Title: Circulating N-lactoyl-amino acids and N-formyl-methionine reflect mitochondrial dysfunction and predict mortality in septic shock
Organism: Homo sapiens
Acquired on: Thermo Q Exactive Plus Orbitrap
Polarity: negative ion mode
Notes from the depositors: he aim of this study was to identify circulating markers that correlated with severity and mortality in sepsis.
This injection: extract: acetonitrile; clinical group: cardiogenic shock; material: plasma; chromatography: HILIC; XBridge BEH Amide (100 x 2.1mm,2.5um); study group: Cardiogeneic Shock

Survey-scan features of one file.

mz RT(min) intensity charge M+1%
160.991 14.88 2.5e4 - -
338.964 14.88 2.4e4 - -
413.880 14.88 2.3e4 - -
478.868 14.88 2.3e4 - -
316.927 14.88 2.3e4 - -
208.935 14.90 1.4e6 - -
336.899 14.90 5.5e5 1 24
418.902 14.90 1.3e5 1 28
155.947 14.90 1.0e5 - -
396.865 14.90 9.2e4 1 27
414.876 14.90 7.1e4 1 31
248.987 14.90 6.7e4 - -
293.891 14.90 6.2e4 - -
144.067 14.90 6.0e4 - -
287.912 14.90 4.7e4 - -
294.888 14.90 4.1e4 - -
347.938 14.90 2.7e4 - -
406.903 14.90 2.5e4 - -
210.932 14.92 6.2e5 - -
122.025 14.92 1.2e5 - -
174.962 14.92 9.8e4 - -
172.952 14.92 4.6e4 - -
417.905 14.92 3.8e4 - -
295.086 14.92 3.6e4 - -
335.902 14.94 1.5e5 - -
360.935 14.94 6.1e4 - -
171.066 14.94 5.2e4 - -
142.051 14.94 3.8e4 - -
434.876 14.94 3.4e4 - -
123.902 14.94 3.3e4 - -
211.931 14.96 5.7e4 - -
252.979 14.96 5.6e4 - -
268.131 14.96 4.2e4 - -
310.141 14.96 4.1e4 - -
278.997 14.96 3.2e4 - -
173.032 14.96 2.8e4 - -
168.067 14.96 2.6e4 - -
224.093 14.96 2.3e4 - -
94.981 14.99 1.6e6 - -
156.013 14.99 2.0e5 - -
